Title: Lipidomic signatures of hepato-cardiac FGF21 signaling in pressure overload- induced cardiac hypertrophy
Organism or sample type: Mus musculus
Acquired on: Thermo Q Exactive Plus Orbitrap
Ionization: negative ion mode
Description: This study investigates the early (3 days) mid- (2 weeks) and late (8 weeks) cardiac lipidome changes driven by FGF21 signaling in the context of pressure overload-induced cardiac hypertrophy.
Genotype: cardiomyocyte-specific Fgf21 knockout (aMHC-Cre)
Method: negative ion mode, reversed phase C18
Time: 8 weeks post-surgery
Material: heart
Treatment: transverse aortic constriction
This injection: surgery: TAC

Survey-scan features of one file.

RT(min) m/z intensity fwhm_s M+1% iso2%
4.55 881.5197 1.9e6 5 51 15
4.56 822.5303 4.0e6 6 49 -
4.61 769.5034 5.2e5 6 49 -
4.64 824.5460 6.0e6 6 48 12
4.66 834.5091 1.8e6 5 52 14
4.68 745.5513 2.5e6 6 43 11
4.71 898.5617 2.7e6 6 59 18
4.73 771.5191 1.2e6 6 49 11
4.73 760.4931 6.4e5 7 48 11
4.73 810.5091 5.0e5 5 65 15
4.78 848.5457 5.3e6 11 53 14
4.81 924.5775 1.1e6 6 55 20
4.82 734.4776 1.3e6 6 48 11
4.82 199.8502 6.2e5 5 - -
4.85 857.5194 4.6e6 5 48 13
4.85 798.5299 5.9e5 5 51 11
4.85 156.8936 4.7e5 3 - -
4.91 793.5031 7.2e5 7 49 10
4.91 188.8866 4.7e5 59 - -
4.93 202.9388 4.9e5 31 - -
4.94 768.4977 8.2e5 6 58 15
4.94 190.8873 7.6e5 16 - -
4.94 204.9395 7.6e5 12 - -
4.94 156.8935 6.7e5 7 - -
4.96 814.5402 7.2e5 7 56 18
4.96 159.8926 6.6e5 18 - -
4.97 874.5611 8.1e7 7 54 17
4.97 161.8843 5.1e5 6 - -
4.97 891.5506 4.6e5 9 39 14
4.97 198.9409 4.4e5 20 - -
4.98 760.4928 5.7e6 7 48 9
4.98 883.5344 2.1e6 6 48 14
4.98 810.5086 1.8e6 6 54 16
5.03 833.5194 1.9e6 5 46 12
5.03 159.8926 6.3e5 13 - -
5.03 158.0810 4.5e5 181 - -
5.05 774.5298 1.7e6 7 42 11
5.05 156.8936 5.9e5 5 - -
5.06 848.5456 1.5e6 7 50 -
5.07 859.5880 5.1e5 49 - -
5.12 200.8580 1.1e6 13 - -
5.13 733.5511 1.9e6 7 42 10
5.13 243.8992 9.4e5 8 5 37
5.13 242.9056 6.1e5 11 - -
5.13 156.8936 5.4e5 15 - -
5.16 859.5351 2.4e6 6 46 13
5.18 836.5454 4.7e6 6 52 13
5.19 246.8236 5.2e5 14 - -
5.20 820.5142 3.5e6 7 47 11
5.20 190.8873 6.1e5 18 - -
5.23 769.5030 4.9e5 8 54 -
5.26 180.8584 5.0e5 7 - -
5.28 786.5087 6.3e7 7 49 13
5.28 886.4336 2.6e6 5 65 20
5.28 964.3890 8.2e5 5 38 44
5.28 961.3893 5.9e5 5 97 79
5.30 900.5768 8.3e5 9 66 20
5.30 935.4380 6.4e5 9 - -
5.31 850.5608 1.3e7 8 50 15
5.33 824.5454 3.2e6 8 49 13
5.34 800.5453 2.6e6 22 50 13
5.34 846.5296 1.6e6 7 59 -
5.36 162.8921 8.4e5 16 - -
5.36 736.4930 7.7e5 6 41 16
5.36 156.8935 5.1e5 8 - -
5.39 876.5769 2.6e6 7 54 14
5.40 862.5611 1.4e6 9 51 13
5.40 760.4928 8.1e5 8 55 12
5.40 763.5612 7.7e5 6 37 9
5.43 200.8580 1.4e6 7 - -
5.43 718.4824 9.3e5 6 44 8
5.43 243.8991 6.9e5 6 7 41
5.43 242.9056 6.4e5 7 - -
5.43 246.8236 5.1e5 7 - -
5.44 745.5036 1.2e7 7 42 11
5.52 858.5661 1.1e6 8 50 14
5.52 748.4928 1.0e6 7 51 13
5.53 826.5614 2.4e7 8 50 13
5.53 812.5454 8.2e5 8 46 15
5.53 156.8935 5.8e5 17 - -
5.54 871.5350 6.1e5 6 49 15
5.55 190.8873 6.6e5 9 - -
5.61 744.4981 7.2e5 7 - -
5.66 762.5087 5.6e6 7 49 12
5.66 812.5247 3.6e6 6 50 15
5.66 200.8579 1.3e6 13 - -
5.66 243.8239 4.7e5 11 7 -
5.67 736.4930 8.9e5 7 46 14
5.72 243.8991 8.9e5 12 - -
5.72 246.8236 6.5e5 12 - -
5.72 242.9056 6.3e5 13 - -
5.72 244.8228 4.6e5 11 - -
5.73 774.5087 2.1e6 8 48 11
5.73 199.8501 4.7e5 11 - -
5.74 788.5247 3.9e6 7 50 -
5.76 788.5449 1.2e6 6 46 -
5.76 838.5612 4.5e5 9 51 -
5.81 204.9395 6.6e5 44 - -
5.83 202.9386 5.6e5 10 - -
5.83 729.6157 5.5e5 34 55 -
5.83 198.9408 4.6e5 29 - -
5.85 747.5663 1.3e7 7 42 9
5.87 850.5607 2.0e8 8 53 15
5.87 184.8886 8.2e5 14 - -
5.87 192.8893 7.1e5 7 - -
5.87 221.8779 4.3e5 6 - -
5.88 790.5405 1.9e6 8 61 20
5.88 190.8872 1.7e6 11 - -
5.88 187.8876 1.2e6 8 - -
5.88 188.8865 1.1e6 8 - -
5.88 161.8926 8.2e5 12 - -
5.88 189.8878 7.1e5 12 - -
5.88 186.8869 6.4e5 13 - -
5.88 159.8834 6.3e5 11 - -
5.88 219.8778 6.2e5 8 - -
5.88 840.5328 5.4e5 11 66 62
5.88 220.8767 4.7e5 13 - -
5.90 158.9742 2.7e6 39 - -
5.90 162.8920 1.9e6 14 - -
5.90 160.8912 1.8e6 9 - -
5.90 156.8933 1.4e6 11 - -
5.90 159.8924 1.3e6 13 - -
5.90 161.8841 9.9e5 8 - -
5.90 158.8917 8.8e5 12 - -
5.90 222.8775 7.2e5 15 - -
5.90 155.8855 6.4e5 8 - -
5.90 158.8846 6.2e5 12 - -
5.92 738.5084 1.2e7 4 46 11
5.92 909.5502 1.0e7 6 56 14
5.92 804.5189 7.0e6 10 52 14
5.92 563.2275 2.1e6 6 33 35
5.92 557.2289 1.2e6 6 31 74
5.92 164.8942 7.0e5 14 - -
5.92 964.5374 6.2e5 11 85 -
5.93 770.5134 5.3e7 6 48 12
5.93 830.5349 2.5e6 6 57 18
5.93 560.2282 1.6e6 5 - -
5.93 561.2264 1.3e6 6 - -
5.93 867.5508 1.3e6 7 45 21
5.93 562.2288 1.0e6 6 - -
5.93 501.2677 1.0e6 5 - -
5.93 485.2728 6.5e5 5 - -
5.93 834.5306 5.2e5 6 55 -
5.93 838.4340 4.5e5 5 - -
5.95 870.4384 3.1e6 6 63 17
5.95 886.4333 1.6e6 6 65 27
5.95 948.3933 8.4e5 5 - -
5.95 945.3943 5.1e5 5 - -
6.01 750.5294 1.7e6 8 41 11
6.06 876.5766 2.0e7 9 54 15
6.06 159.8926 5.9e5 3 - -
6.08 744.4980 4.7e5 8 - -
6.11 159.8925 4.8e5 14 - -
6.14 773.5821 2.3e6 8 48 11
6.16 200.8579 5.2e5 9 - -
6.18 834.5301 2.5e7 9 52 14
6.19 934.4552 4.6e5 6 69 65
6.23 776.5451 2.5e6 8 46 13
6.23 732.4981 9.5e5 7 36 13
6.27 162.8920 5.1e5 6 - -
6.28 892.5349 3.8e6 14 55 17
6.28 790.7016 4.5e5 9 70 -
6.30 902.5914 6.6e5 6 51 -
6.33 826.5608 7.4e7 9 49 13
6.33 766.5389 6.6e5 9 55 -
6.33 985.4746 6.1e5 6 75 29
6.34 885.5499 1.1e8 6 53 16
6.36 762.5083 1.8e8 9 49 12
6.38 821.5343 1.8e6 7 57 16
6.39 862.4332 5.9e6 10 58 17
6.39 911.5659 2.1e6 6 64 17
6.39 937.3889 1.2e6 9 95 85
6.40 940.3888 1.3e6 10 47 53
6.40 934.3894 8.4e5 9 52 62
6.43 746.5136 1.4e6 6 - -
6.44 852.5763 2.0e7 10 52 15
6.44 720.4977 1.3e6 7 74 21
6.52 888.4493 4.0e6 9 64 19
6.52 963.4047 7.2e5 9 - -
6.52 864.5765 6.4e5 10 60 -
6.52 960.4053 6.1e5 9 49 52
6.53 788.5243 1.1e8 8 50 14
6.53 749.5815 1.6e6 7 37 12
6.53 966.4046 1.1e6 9 50 42
6.53 964.4048 1.0e6 9 75 -
6.53 772.5291 5.4e5 8 61 -
6.55 847.4434 3.0e6 7 47 16
6.55 923.3991 5.4e5 7 71 106
6.57 861.5499 1.2e7 7 46 15
6.57 922.3999 4.7e5 7 - -
6.58 834.5659 2.9e7 7 54 16
6.59 747.5189 6.1e7 7 42 11
6.59 742.5407 7.5e5 9 51 -
6.61 802.5611 8.1e7 8 48 13
6.61 878.5923 7.7e5 9 52 -
6.62 162.8921 5.8e5 13 - -
6.65 752.5496 3.2e6 9 42 10
6.65 810.5293 2.1e6 11 47 12
6.65 156.8935 4.5e5 5 - -
6.71 162.8922 7.5e5 33 - -
6.71 159.8925 4.7e5 15 - -
6.73 836.5451 7.8e5 10 48 17
6.74 722.5137 9.7e5 7 45 11
6.77 848.5452 7.0e6 10 51 -
6.77 864.5766 6.5e6 8 51 15
6.77 860.5815 2.7e6 9 57 16
6.77 761.5820 1.8e6 8 40 13
6.77 814.5401 1.6e6 8 49 15
6.80 828.5771 2.2e7 10 48 13
6.80 838.4337 4.6e5 6 54 17
6.81 738.5090 1.5e7 7 45 11
6.82 797.5346 6.5e5 9 48 15
6.90 159.8926 4.8e5 21 - -
6.91 764.5442 1.1e6 6 39 10
6.92 190.8873 5.4e5 37 - -
6.93 836.5818 8.9e6 10 52 15
6.93 786.5298 9.5e5 12 43 -
6.98 776.5243 9.9e5 10 47 11
7.01 764.5248 1.9e7 10 47 11
7.04 878.5927 6.9e5 10 62 -
7.04 200.8579 5.5e5 14 - -
7.08 852.5766 4.5e6 11 47 13
7.08 862.5974 1.1e6 9 54 14
7.09 887.5662 3.6e6 7 46 13
7.11 714.5085 9.3e6 10 - -
7.11 790.5397 1.6e6 10 48 14
7.11 814.4335 5.3e5 9 51 23
7.15 810.5659 4.3e6 10 52 14
7.15 715.5119 4.1e6 10 21 5
7.17 1462.0281 5.2e5 8 88 40
7.19 746.5139 1.9e8 8 48 12
7.19 1494.0326 4.7e6 6 85 44
7.19 918.3951 1.5e6 8 55 68
7.19 862.4335 1.0e6 7 56 19
7.19 790.5607 4.8e5 18 45 -
7.20 846.4384 1.5e7 8 60 17
7.20 924.3941 2.9e6 9 42 50
7.20 922.3943 2.0e6 9 85 -
7.20 921.3945 2.0e6 9 - -
7.20 844.4437 8.1e5 7 47 -
7.24 895.4426 5.2e5 14 68 -
7.25 824.5452 1.3e6 11 - -
7.26 836.5815 3.4e6 11 50 15
7.26 899.5661 4.8e5 8 47 -
7.29 776.5238 1.2e7 7 50 13
7.29 825.5488 6.4e5 10 19 -
7.31 840.5763 2.5e6 9 44 13
7.31 876.4493 6.6e5 7 57 21
7.34 740.5245 6.8e6 9 46 12
7.34 854.5925 7.1e5 15 48 -
7.37 950.4099 9.9e5 9 45 42
7.37 745.6111 7.3e5 27 - -
7.37 944.4107 5.6e5 9 54 59
7.39 772.5296 6.9e7 10 51 14
7.39 872.4545 3.9e6 9 64 19
7.39 948.4097 8.3e5 9 83 -
7.39 947.4101 6.9e5 9 - -
7.40 180.8584 5.9e5 25 - -
7.41 921.4587 5.8e5 12 61 18
7.42 866.5924 4.4e5 10 - -
7.44 802.5400 5.6e5 11 - -
7.45 158.9742 1.8e6 31 - -
7.45 325.1847 1.2e6 62 - -
7.45 311.1690 9.8e5 68 - -
7.45 297.1531 5.0e5 62 25 -
7.46 339.2003 6.2e5 51 24 -
7.46 246.8236 6.0e5 20 - -
7.46 859.5880 5.6e5 51 60 22
7.46 836.5464 4.5e5 13 53 12
7.48 190.8873 6.4e5 18 - -
7.49 812.5460 6.2e5 13 56 14
7.52 748.5299 4.8e6 8 42 11
7.52 786.5665 2.9e6 11 47 12
7.52 812.5823 1.4e6 12 52 14
7.52 243.8240 4.5e5 16 - -
7.54 764.5246 3.4e6 17 - -
7.54 200.8580 1.1e6 24 - -
7.54 242.9056 4.5e5 12 - -
7.58 761.5348 7.2e5 11 45 13
7.60 848.5821 7.2e5 7 53 13
7.62 816.5773 2.4e6 7 49 11
7.62 838.5978 2.1e6 7 52 14
7.62 765.5279 1.7e6 17 15 -
7.63 159.8926 6.0e5 19 - -
7.63 156.8936 5.3e5 15 - -
7.69 832.5508 2.5e6 10 57 13
7.69 156.8935 8.7e5 4 - -
7.69 204.9395 6.2e5 24 - -
7.69 202.9388 4.6e5 52 - -
7.71 854.5927 1.2e6 7 53 18
7.71 774.5461 8.2e5 9 60 14
7.71 798.5449 7.2e5 8 78 37
7.71 201.9399 5.0e5 57 - -
7.71 222.8775 4.7e5 15 - -
7.71 159.8836 4.6e5 26 - -
7.73 161.8927 4.7e5 36 - -
7.76 878.5923 2.3e8 10 54 16
7.76 818.5711 2.2e6 10 46 14
7.76 162.8922 1.4e6 53 - -
7.76 190.8872 1.2e6 11 - -
7.76 159.8924 1.1e6 11 - -
7.76 156.8933 9.2e5 9 - -
7.76 160.8914 8.8e5 54 - -
7.76 868.5645 7.8e5 10 53 27
7.76 188.8864 7.7e5 10 - -
7.76 187.8877 7.1e5 17 - -
7.76 184.8886 6.7e5 16 - -
7.76 164.8942 6.0e5 37 - -
7.76 161.8843 5.8e5 25 - -
7.76 158.8918 4.7e5 54 - -
7.76 186.8869 4.5e5 16 - -
7.76 895.5820 4.3e5 14 65 24
7.77 192.8893 5.0e5 14 - -
7.80 722.5135 3.8e7 7 45 11
7.80 992.5689 4.7e5 13 58 22
7.81 775.5974 6.2e6 9 49 11
7.81 822.4391 6.4e5 6 44 14
7.81 788.5812 5.5e5 12 39 -
7.86 904.6083 6.7e5 9 63 23
7.87 790.5395 2.8e6 9 52 15
7.87 752.5237 1.4e6 8 47 11
7.88 748.5293 2.1e7 9 49 10
7.88 848.4545 5.3e5 8 57 27
7.91 766.5397 5.4e5 11 46 10
7.93 760.5292 1.5e6 10 48 13
7.93 834.7649 4.9e5 11 - -
7.93 835.7698 4.4e5 8 27 -
7.94 778.5613 3.5e7 10 45 12
7.98 159.8926 6.1e5 10 - -
8.11 774.5454 2.5e6 11 50 13
8.15 204.9395 6.1e5 30 - -
8.15 156.8936 5.4e5 3 - -
8.15 187.8877 4.4e5 18 - -
8.17 698.5138 5.7e6 8 42 9
8.17 801.6142 4.0e6 9 48 13
8.17 159.8926 6.3e5 8 - -
8.19 804.5773 5.8e7 14 48 13
8.19 190.8873 6.8e5 9 - -
8.19 744.5563 5.5e5 14 44 16
8.23 818.5709 5.1e5 8 55 17
8.23 728.5245 4.3e5 9 52 17
8.25 159.8926 6.1e5 11 - -
8.26 750.5451 8.8e5 9 - -
8.29 751.5484 4.6e5 9 22 -
8.30 760.5294 4.8e6 10 49 13
8.31 582.5107 1.7e6 7 42 6
8.37 724.5293 1.4e6 15 - -
8.37 794.5707 8.0e5 9 51 18
8.39 854.5922 8.0e7 10 51 16
8.43 725.5322 6.5e5 13 - -
8.49 906.4607 7.1e5 15 62 -
8.51 966.4204 1.5e6 16 93 -
8.51 888.4713 4.6e5 13 58 -
8.52 968.4205 1.9e6 15 - -
8.53 790.5402 3.3e8 10 50 14
8.53 890.4650 9.1e6 11 58 19
8.53 965.4209 1.5e6 15 - -
8.53 962.4208 8.9e5 15 56 -
8.56 880.6081 9.2e6 13 50 16
8.56 788.5457 1.0e6 8 56 -
8.56 970.4228 9.1e5 15 45 22
8.56 969.4232 8.6e5 15 - -
8.57 816.5556 2.9e6 7 53 15
8.57 964.4189 7.3e5 15 - -
8.63 892.6083 4.7e5 12 - -
8.66 690.5088 5.4e5 7 39 -
8.67 748.5296 2.5e6 11 53 -
8.67 775.5505 2.4e6 12 41 9
8.67 608.5268 6.9e5 7 38 7
8.75 862.5976 2.8e6 10 56 16
8.76 156.8936 5.1e5 13 - -
8.78 190.8874 5.8e5 13 - -
8.78 159.8926 5.7e5 13 - -
8.80 162.8922 8.4e5 30 - -
8.81 830.5932 4.6e7 12 50 14
8.81 190.8873 6.9e5 3 - -
8.81 156.8936 5.9e5 15 - -
8.81 188.8866 4.5e5 26 - -
8.82 204.9396 5.7e5 14 - -
8.82 159.8927 5.6e5 14 - -
8.87 716.5246 2.9e6 14 39 -
8.87 856.6089 6.8e5 14 54 -
8.98 736.5299 5.9e5 9 47 11
8.99 892.6085 2.6e6 12 56 16
9.01 200.8580 4.6e5 5 - -
9.06 200.8579 5.8e5 5 - -
9.09 766.5404 8.4e7 10 48 13
9.09 789.6134 1.2e6 15 47 -
9.09 944.4207 9.0e5 9 47 38
9.09 941.4210 6.0e5 9 - -
9.10 866.4653 3.3e6 9 57 19
9.11 943.4218 6.0e5 9 - -
9.12 942.4208 6.2e5 9 - -
9.15 180.8584 5.8e5 16 - -
9.15 915.4696 5.6e5 16 - -
9.16 762.5669 4.5e5 18 52 -
9.19 792.5562 9.6e6 10 50 13
9.21 246.8237 5.6e5 14 - -
9.28 804.5562 1.1e6 12 48 15
9.28 243.8240 4.5e5 14 - -
